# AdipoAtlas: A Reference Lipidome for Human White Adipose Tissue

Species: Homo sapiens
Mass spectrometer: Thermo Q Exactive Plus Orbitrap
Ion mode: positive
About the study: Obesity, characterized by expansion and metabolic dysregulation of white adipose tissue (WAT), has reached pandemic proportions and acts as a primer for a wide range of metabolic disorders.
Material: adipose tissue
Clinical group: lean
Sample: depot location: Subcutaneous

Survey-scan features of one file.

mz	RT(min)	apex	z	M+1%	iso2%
625.283	2.00	6.0e5	-	-	-
400.357	2.00	5.7e5	-	-	-
207.109	2.00	5.6e5	-	-	-
313.141	2.00	3.8e5	-	-	-
632.385	2.00	3.5e5	-	-	-
886.609	2.00	3.0e5	-	-	-
534.312	2.01	1.1e6	1	30	-
264.268	2.01	5.5e5	-	-	-
204.994	2.01	4.9e5	-	-	-
576.322	2.01	4.2e5	-	-	-
166.052	2.01	3.5e5	-	-	-
557.879	2.02	5.4e5	-	-	-
514.377	2.02	5.1e5	2	38	-
270.270	2.02	4.2e5	-	-	-
249.170	2.02	3.6e5	-	-	-
623.899	2.02	3.1e5	-	-	-
887.614	2.02	2.8e5	-	-	-
308.256	2.02	2.7e5	-	-	-
549.379	2.02	2.5e5	-	-	-
364.269	2.03	2.8e6	1	17	-
646.525	2.03	8.0e5	1	46	-
300.122	2.03	5.6e5	-	-	-
369.224	2.03	5.5e5	-	-	-
860.594	2.03	5.3e5	-	-	-
281.185	2.03	5.0e5	-	-	-
300.461	2.03	4.9e5	-	-	-
301.286	2.04	1.9e6	-	-	-
284.258	2.04	1.2e6	1	18	-
300.119	2.04	7.0e5	-	-	-
507.369	2.04	6.9e5	-	-	-
347.243	2.04	6.5e5	-	-	-
592.899	2.04	5.7e5	-	-	-
462.291	2.04	5.5e5	-	-	-
606.413	2.04	5.1e5	-	-	-
184.062	2.04	3.0e5	-	-	-
171.101	2.04	1.6e6	1	11	-
227.200	2.04	8.2e5	-	-	-
341.263	2.04	4.5e5	-	-	-
300.270	2.04	4.4e5	-	-	-
300.316	2.04	4.2e5	-	-	-
323.275	2.04	4.1e5	-	-	-
418.226	2.04	4.0e5	-	-	-
346.707	2.04	3.6e5	-	-	-
336.568	2.04	3.4e5	-	-	-
609.309	2.05	2.7e6	-	-	-
153.113	2.05	2.3e6	-	-	-
158.027	2.05	2.2e6	-	-	-
151.098	2.05	2.0e6	-	-	-
165.113	2.05	1.4e6	-	-	-
163.098	2.05	1.2e6	-	-	-
178.109	2.05	9.2e5	-	-	-
190.109	2.05	7.3e5	-	-	-
374.578	2.05	6.6e5	-	-	-
167.129	2.05	6.6e5	-	-	-
180.124	2.05	6.4e5	-	-	-
194.140	2.05	5.7e5	-	-	-
283.276	2.05	5.6e5	-	-	-
874.103	2.05	3.7e5	2	96	-
177.114	2.05	3.6e5	-	-	-
403.238	2.05	3.5e5	-	-	-
294.227	2.05	3.1e5	-	-	-
230.102	2.05	3.0e5	-	-	-
693.409	2.05	3.0e5	-	-	-
281.436	2.05	2.8e5	-	-	-
316.285	2.05	2.6e5	-	-	-
300.301	2.06	1.7e6	-	-	-
824.565	2.06	1.4e6	-	-	-
273.117	2.06	8.6e5	-	-	-
541.262	2.06	8.5e5	-	-	-
592.398	2.06	6.9e5	-	-	-
550.387	2.06	6.7e5	-	-	-
272.258	2.06	4.8e5	-	-	-
238.253	2.06	4.1e5	-	-	-
182.032	2.06	3.8e5	-	-	-
327.309	2.06	3.7e5	-	-	-
561.364	2.06	3.0e5	2	89	-
171.101	2.07	1.4e6	-	-	-
252.138	2.07	4.6e5	-	-	-
399.333	2.07	3.9e5	-	-	-
355.722	2.07	3.9e5	-	-	-
486.327	2.07	3.9e5	-	-	-
606.915	2.07	3.7e5	-	-	-
861.597	2.07	3.6e5	-	-	-
299.162	2.07	2.9e5	-	-	-
185.081	2.07	2.8e5	-	-	-
571.894	2.07	2.8e5	-	-	-
303.297	2.07	2.6e5	-	-	-
810.549	2.08	1.5e6	-	-	-
211.109	2.08	7.3e5	-	-	-
302.680	2.08	5.2e5	-	-	-
286.284	2.08	4.0e5	-	-	-
607.362	2.08	3.8e5	-	-	-
525.288	2.09	2.9e6	-	-	-
158.154	2.09	1.4e6	-	-	-
550.889	2.09	3.2e5	-	-	-
155.047	2.09	3.0e5	-	-	-
523.341	2.09	2.9e5	-	-	-
211.094	2.09	2.8e5	-	-	-
520.312	2.09	2.5e5	-	-	-
304.284	2.09	2.5e5	-	-	-
543.863	2.10	1.3e6	2	45	-
692.406	2.10	8.3e5	-	-	-
561.053	2.10	4.0e5	-	-	-
260.165	2.10	3.2e5	-	-	-
503.306	2.10	3.6e5	-	-	-
214.095	2.10	3.0e5	-	-	-
593.406	2.11	4.6e5	-	-	-
543.361	2.12	2.4e6	-	-	-
413.348	2.12	1.4e6	1	25	-
811.051	2.12	1.3e6	2	56	-
227.128	2.12	4.7e5	-	-	-
413.244	2.12	4.3e5	-	-	-
548.363	2.12	4.0e5	-	-	-
211.039	2.12	3.1e5	-	-	-
371.735	2.12	2.9e5	-	-	-
277.201	2.12	2.8e5	-	-	-
579.741	2.12	2.5e5	3	85	-
159.157	2.12	2.5e5	-	-	-
526.292	2.13	7.4e5	-	-	-
362.759	2.13	3.7e5	-	-	-
163.969	2.13	2.5e5	-	-	-
171.102	2.14	9.9e5	-	-	-
214.095	2.14	3.7e5	-	-	-
169.086	2.15	4.7e5	-	-	-
180.087	2.15	2.9e5	-	-	-
188.023	2.15	2.5e5	-	-	-
163.098	2.16	1.3e6	-	-	-
199.097	2.16	3.5e5	-	-	-
593.907	2.16	3.1e5	-	-	-
272.186	2.16	2.1e6	1	16	-
578.884	2.16	1.0e6	-	-	-
536.372	2.17	1.7e6	-	-	-
571.429	2.17	8.6e5	2	70	-
355.220	2.17	7.9e5	-	-	-
579.892	2.17	7.5e5	-	-	-
534.858	2.17	3.7e5	-	-	-
570.421	2.17	3.6e5	2	53	-
371.233	2.17	3.3e5	-	-	-
542.265	2.17	2.7e5	-	-	-
227.125	2.18	8.4e5	-	-	-
500.361	2.18	2.6e5	-	-	-
246.243	2.19	2.5e6	1	17	-
536.874	2.20	7.5e5	2	35	-
419.775	2.20	7.3e5	1	15	-
280.186	2.20	5.9e5	3	58	-
534.356	2.21	4.9e5	-	-	-
529.382	2.21	4.2e5	2	75	-
578.382	2.23	1.6e6	-	-	-
420.276	2.23	3.7e5	2	30	-
168.113	2.23	3.6e5	-	-	-
167.092	2.23	3.0e5	-	-	-
546.374	2.24	9.1e5	2	55	-
304.263	2.24	6.8e5	1	20	-
847.581	2.24	5.6e5	-	-	-
557.915	2.24	4.2e5	2	34	-
645.411	2.24	3.3e5	2	73	-
557.413	2.27	5.3e5	-	-	-
312.202	2.28	1.5e6	1	16	-
506.317	2.29	3.4e5	-	-	-
490.374	2.29	3.1e5	-	-	-
171.101	2.29	2.8e5	-	-	-
155.129	2.29	4.9e5	-	-	-
455.260	2.31	5.2e5	1	27	-
514.322	2.31	3.2e5	-	-	-
469.314	2.31	3.0e5	-	-	-
260.164	2.31	2.9e5	-	-	-
464.358	2.32	1.1e6	1	23	-
628.427	2.32	4.7e5	2	79	-
620.349	2.32	3.0e5	-	-	-
536.390	2.32	2.5e5	-	-	-
572.401	2.33	4.4e5	2	58	-
202.107	2.33	4.2e5	-	-	-
561.388	2.34	2.7e5	-	-	-
167.093	2.35	5.3e5	-	-	-
169.108	2.35	3.8e5	-	-	-
229.120	2.35	2.9e5	-	-	-
208.119	2.35	2.8e5	-	-	-
235.129	2.36	3.1e6	1	10	-
317.143	2.36	2.4e6	1	12	-
316.180	2.36	8.0e5	2	34	-
566.378	2.36	5.6e5	-	-	-
335.685	2.37	1.2e6	2	38	-
327.171	2.37	5.3e5	-	-	-
335.154	2.37	5.2e5	2	41	-
861.095	2.37	4.4e5	-	-	-
167.093	2.37	3.1e5	-	-	-
508.341	2.37	2.8e5	-	-	-
407.315	2.37	2.8e5	-	-	-
669.309	2.38	4.7e5	1	39	-
653.335	2.39	2.4e6	1	33	8
560.328	2.39	1.3e6	1	23	-
614.411	2.39	4.4e5	2	91	-
350.290	2.39	2.6e5	-	-	-
593.442	2.40	1.3e6	2	54	-
585.288	2.40	9.7e5	1	30	-
846.578	2.40	8.9e5	2	96	-
592.390	2.40	4.4e5	-	-	-
293.143	2.40	4.4e5	2	39	-
152.118	2.41	4.6e5	-	-	-
393.246	2.41	3.5e5	2	52	-
436.327	2.42	2.5e6	1	28	-
558.385	2.42	1.1e6	2	65	-
441.282	2.42	6.9e5	1	22	-
555.364	2.42	4.3e5	-	-	-
368.720	2.42	4.3e5	2	52	-
564.383	2.42	3.3e5	-	-	-
592.434	2.42	3.2e5	2	65	-
551.359	2.42	2.7e5	2	61	-
183.102	2.43	1.5e6	1	11	-
585.407	2.43	4.0e5	-	-	-
214.084	2.43	3.6e5	-	-	-
551.395	2.43	3.0e5	-	-	-
667.926	2.43	2.6e5	-	-	-
278.186	2.44	2.4e6	2	32	-
579.390	2.44	1.1e6	-	-	-
315.816	2.44	4.1e5	-	-	-
435.257	2.44	3.1e5	-	-	-
565.374	2.45	2.8e6	2	78	-
601.403	2.45	1.7e6	1	24	-
600.395	2.45	1.6e6	2	64	-
832.562	2.45	1.5e6	2	91	-
854.575	2.45	1.2e6	-	-	-
556.369	2.45	8.5e5	2	51	-
868.591	2.45	8.4e5	-	-	-
579.427	2.45	8.2e5	2	54	-
736.432	2.45	6.4e5	1	42	-
882.607	2.45	4.3e5	2	118	-
525.354	2.45	3.3e5	3	100	-
579.342	2.45	3.1e5	-	-	-
301.118	2.45	3.1e5	-	-	-
856.080	2.45	2.8e5	-	-	-
303.170	2.45	2.7e5	-	-	-
377.233	2.46	1.9e6	2	35	-
150.113	2.46	1.3e6	1	15	-
568.387	2.46	8.3e5	2	68	-
615.419	2.46	6.3e5	2	66	-
394.267	2.46	5.1e5	2	41	-
585.072	2.46	4.9e5	-	-	-
177.114	2.46	4.6e5	-	-	-
165.077	2.46	4.1e5	-	-	-
667.424	2.46	3.9e5	-	-	-
167.093	2.46	3.8e5	-	-	-
333.144	2.46	2.9e5	-	-	-
173.117	2.46	2.8e5	-	-	-
566.879	2.46	2.5e5	-	-	-
394.518	2.47	3.8e5	-	-	-
155.107	2.47	3.4e5	-	-	-
315.615	2.48	3.8e5	-	-	-
164.118	2.48	2.5e5	-	-	-
244.227	2.51	4.7e5	-	-	-
350.269	2.51	3.0e5	1	30	-
413.251	2.52	2.5e6	1	20	-
227.200	2.52	6.1e5	-	-	-
391.269	2.52	4.4e5	1	33	-
705.519	2.52	2.6e5	-	-	-
260.165	2.52	2.5e5	-	-	-
184.986	2.55	2.8e5	-	-	-
314.232	2.55	5.5e5	-	-	-
171.026	2.57	6.8e5	-	-	-
214.084	2.57	3.8e5	-	-	-
650.440	2.58	5.0e5	1	54	-
891.608	2.58	2.9e5	-	-	-
166.071	2.58	2.5e5	-	-	-
601.905	2.59	1.0e6	-	-	-
637.432	2.59	8.2e5	1	32	-
869.594	2.59	4.7e5	-	-	-
380.264	2.59	4.5e5	-	-	-
573.372	2.59	3.7e5	-	-	-
594.415	2.59	3.2e5	2	48	-
589.865	2.59	3.2e5	2	65	-
550.343	2.59	2.7e5	-	-	-
578.338	2.60	1.0e6	-	-	-
599.748	2.60	5.7e5	1	23	-
208.097	2.60	5.1e5	-	-	-
499.286	2.60	4.7e5	1	29	-
166.086	2.60	3.5e5	-	-	-
636.424	2.60	3.3e5	2	72	-
214.096	2.60	2.9e5	-	-	-
259.180	2.60	2.8e5	-	-	-
165.114	2.61	2.0e6	1	10	-
178.109	2.61	1.4e6	-	-	-
190.109	2.61	1.2e6	-	-	-
615.455	2.61	1.1e6	2	76	-
622.364	2.61	1.0e6	1	28	-
180.124	2.61	7.9e5	-	-	-
430.961	2.61	7.9e5	3	67	-
177.114	2.61	6.9e5	-	-	-
231.135	2.61	5.3e5	-	-	-
650.941	2.61	3.7e5	2	74	-
164.093	2.61	3.5e5	-	-	-
208.119	2.61	3.2e5	-	-	-
191.129	2.61	2.9e5	-	-	-
206.104	2.61	2.8e5	-	-	-
181.145	2.61	2.7e5	-	-	-
183.124	2.61	2.6e5	-	-	-
183.088	2.61	2.5e5	-	-	-
205.120	2.61	2.5e5	-	-	-
613.340	2.61	2.9e6	1	30	8
697.361	2.61	2.7e6	1	31	-
153.113	2.61	2.4e6	-	-	-
855.077	2.61	1.1e6	2	56	-
167.129	2.61	9.1e5	-	-	-
869.093	2.61	8.3e5	1	28	-
194.140	2.61	6.8e5	-	-	-
713.335	2.61	6.1e5	1	27	-
637.933	2.61	6.0e5	-	-	-
179.129	2.61	5.9e5	-	-	-
365.685	2.61	5.6e5	-	-	-
206.140	2.61	5.5e5	-	-	-
155.129	2.61	4.7e5	-	-	-
591.073	2.61	4.7e5	-	-	-
152.118	2.61	4.3e5	-	-	-
605.357	2.61	4.2e5	-	-	-
609.091	2.61	4.1e5	3	100	-
689.437	2.61	4.1e5	-	-	-
258.979	2.61	4.1e5	-	-	-
169.108	2.61	3.9e5	-	-	-
905.122	2.61	3.6e5	-	-	-
664.375	2.61	3.2e5	-	-	-
398.342	2.61	3.2e5	-	-	-
594.751	2.61	2.8e5	-	-	-
618.434	2.61	2.8e5	-	-	-
415.259	2.61	2.7e5	-	-	-
221.151	2.61	2.7e5	-	-	-
218.140	2.61	2.6e5	-	-	-
428.249	2.61	2.5e5	-	-	-
338.193	2.62	1.8e6	2	31	-
629.314	2.62	9.5e5	1	23	-
876.588	2.62	9.0e5	-	-	-
349.184	2.62	8.8e5	2	36	-
315.156	2.62	8.3e5	2	26	-
323.723	2.62	8.2e5	-	-	-
890.604	2.62	6.6e5	2	87	-
580.398	2.62	6.4e5	2	56	-
152.071	2.62	4.8e5	-	-	-
188.092	2.62	4.2e5	-	-	-
384.253	2.62	4.0e5	-	-	-
323.974	2.62	3.3e5	-	-	-
585.741	2.62	2.9e5	-	-	-
315.687	2.63	1.3e6	2	30	-
307.174	2.63	9.2e5	2	28	-
357.167	2.63	6.1e5	2	46	-
400.236	2.63	3.1e5	-	-	-
304.696	2.64	2.5e6	2	27	-
575.729	2.64	5.8e5	-	-	-
214.085	2.64	2.8e5	-	-	-
711.450	2.64	2.7e5	-	-	-
604.354	2.65	1.4e6	-	-	-
590.403	2.65	8.6e5	3	83	-
622.408	2.65	8.6e5	2	55	-
217.120	2.65	7.0e5	-	-	-
610.404	2.66	9.8e5	2	41	-
601.439	2.66	6.8e5	2	49	-
296.183	2.66	6.5e5	2	40	-
600.082	2.66	5.6e5	-	-	-
422.249	2.66	4.4e5	-	-	-
578.382	2.66	3.7e5	2	68	-
315.816	2.66	3.6e5	-	-	-
394.518	2.66	3.6e5	-	-	-
576.397	2.66	3.2e5	-	-	-
600.416	2.66	3.0e5	-	-	-
394.316	2.66	2.7e5	-	-	-
623.416	2.67	2.0e6	2	68	-
163.098	2.67	1.7e6	-	-	-
204.125	2.67	7.1e5	-	-	-
167.093	2.67	5.4e5	-	-	-
219.135	2.67	4.6e5	-	-	-
179.093	2.67	4.5e5	-	-	-
288.280	2.67	4.2e5	-	-	-
202.109	2.67	4.2e5	-	-	-
181.108	2.67	4.1e5	-	-	-
175.098	2.67	4.1e5	-	-	-
233.151	2.67	3.9e5	-	-	-
860.594	2.67	3.7e5	-	-	-
164.093	2.67	3.5e5	-	-	-
229.120	2.67	3.1e5	-	-	-
689.939	2.67	2.8e5	-	-	-
150.103	2.67	2.7e5	-	-	-
219.174	2.67	2.9e6	1	18	-
508.385	2.67	7.4e5	1	29	-
316.285	2.67	7.2e5	1	21	-
203.139	2.67	6.4e5	-	-	-
161.082	2.67	5.7e5	-	-	-
394.267	2.67	5.0e5	-	-	-
525.353	2.67	3.4e5	-	-	-
315.615	2.67	3.4e5	-	-	-
444.262	2.67	2.9e5	2	51	-
158.092	2.67	2.9e5	-	-	-
336.568	2.68	1.0e6	3	67	-
252.678	2.68	8.8e5	-	-	-
877.090	2.68	6.9e5	2	63	-
504.348	2.68	5.1e5	2	63	-
904.620	2.68	3.9e5	-	-	-
390.733	2.68	2.7e5	-	-	-
912.617	2.68	2.7e5	2	98	-
270.279	2.69	2.2e6	-	-	-
399.246	2.69	1.9e6	2	28	-
236.149	2.69	1.6e6	1	10	-
323.472	2.69	7.5e5	-	-	-
576.063	2.69	4.9e5	-	-	-
